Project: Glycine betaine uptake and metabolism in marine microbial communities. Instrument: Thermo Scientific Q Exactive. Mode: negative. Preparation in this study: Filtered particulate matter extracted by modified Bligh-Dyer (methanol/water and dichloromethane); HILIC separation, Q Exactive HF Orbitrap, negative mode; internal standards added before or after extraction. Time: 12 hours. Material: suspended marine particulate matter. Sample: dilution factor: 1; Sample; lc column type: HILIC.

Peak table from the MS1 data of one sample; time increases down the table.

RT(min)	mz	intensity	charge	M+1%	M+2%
6.19	63.999	1.9e5	-	-	-
6.19	336.327	1.4e5	-	-	-
6.24	61.010	1.4e5	-	-	-
6.25	60.869	6.7e5	-	-	-
6.25	119.034	1.1e5	-	-	-
6.27	114.935	6.2e5	-	-	-
6.27	60.979	2.0e5	-	-	-
6.30	130.040	1.0e6	-	-	-
6.30	120.055	9.6e5	-	-	-
6.30	105.045	7.8e5	-	-	-
6.30	133.051	7.3e5	-	-	-
6.30	118.040	6.8e5	-	-	-
6.30	136.050	6.8e5	-	-	-
6.30	157.051	6.4e5	-	-	-
6.30	90.008	4.6e5	-	-	-
6.30	161.082	3.5e5	-	-	-
6.30	61.004	3.4e5	-	-	-
6.30	116.024	2.9e5	-	-	-
6.30	123.066	2.8e5	-	-	-
6.30	190.073	2.4e5	-	-	-
6.30	119.060	2.2e5	-	-	-
6.30	225.089	1.8e5	-	-	-
6.30	61.006	1.7e5	-	-	-
6.30	215.128	1.4e5	-	-	-
6.30	148.062	1.4e5	-	-	-
6.30	174.066	1.3e5	-	-	-
6.31	162.066	3.6e5	-	-	-
6.31	79.956	1.7e5	-	-	-
6.33	121.051	7.9e5	-	-	-
6.33	126.986	3.1e5	-	-	-
6.33	146.071	2.5e5	-	-	-
6.33	135.055	2.1e5	-	-	-
6.33	160.051	1.5e5	-	-	-
6.33	239.140	1.4e5	-	-	-
6.36	126.997	7.1e5	-	-	-
6.36	87.019	1.1e5	-	-	-
6.37	72.008	1.7e5	-	-	-
6.39	84.008	2.6e5	-	-	-
6.39	164.034	1.8e5	-	-	-
6.39	125.034	1.4e5	-	-	-
6.39	336.327	1.3e5	-	-	-
6.40	92.024	9.1e5	-	-	-
6.40	82.029	8.2e5	-	-	-
6.40	68.013	8.1e5	-	-	-
6.40	99.019	4.9e5	-	-	-
6.40	81.045	4.5e5	-	-	-
6.40	111.055	4.5e5	-	-	-
6.40	65.997	4.1e5	-	-	-
6.40	95.024	3.7e5	-	-	-
6.40	107.024	3.6e5	-	-	-
6.40	138.066	3.6e5	-	-	-
6.40	97.039	3.0e5	-	-	-
6.40	61.027	2.9e5	-	-	-
6.40	108.019	2.4e5	-	-	-
6.40	213.073	1.7e5	-	-	-
6.40	117.927	1.3e5	-	-	-
6.40	188.093	1.3e5	-	-	-
6.42	281.248	1.1e5	-	-	-
6.45	61.004	1.7e5	-	-	-
6.47	61.016	8.4e5	-	-	-
6.47	61.010	1.7e5	-	-	-
6.47	138.018	1.5e5	-	-	-
6.47	167.057	1.0e5	-	-	-
6.48	61.115	8.4e5	-	-	-
6.48	60.869	7.7e5	-	-	-
6.48	61.998	2.2e5	-	-	-
6.50	61.002	9.7e5	-	-	-
6.50	74.023	1.5e5	-	-	-
6.50	239.113	8.2e4	-	-	-
6.51	126.997	6.7e5	-	-	-
6.51	172.957	1.4e5	-	-	-
6.53	116.024	1.4e5	-	-	-
6.53	100.003	8.7e4	-	-	-
6.54	60.978	2.0e5	-	-	-
6.54	60.974	1.7e5	-	-	-
6.54	119.060	1.1e5	-	-	-
6.57	114.935	5.7e5	-	-	-
6.57	126.997	4.4e5	-	-	-
6.61	101.023	1.5e5	-	-	-
6.61	228.897	1.2e5	-	-	-
6.62	140.918	8.0e5	-	-	-
6.62	213.088	8.7e4	-	-	-
6.64	115.039	1.7e5	-	-	-
6.64	254.882	1.5e5	-	-	-
6.65	92.024	9.7e5	-	-	-
6.65	76.987	4.2e5	-	-	-
6.65	65.997	2.7e5	-	-	-
6.65	97.040	2.1e5	-	-	-
6.65	96.055	1.9e5	-	-	-
6.65	89.023	1.3e5	-	-	-
6.65	281.248	1.3e5	-	-	-
6.65	226.899	1.1e5	-	-	-
6.65	96.008	1.0e5	-	-	-
6.65	111.019	1.0e5	-	-	-
6.68	60.982	7.8e5	-	-	-
6.68	325.184	1.3e5	-	-	-
6.71	61.027	3.1e5	-	-	-
6.71	218.896	1.5e5	-	-	-
6.73	60.869	7.2e5	-	-	-
6.73	61.006	1.7e5	-	-	-
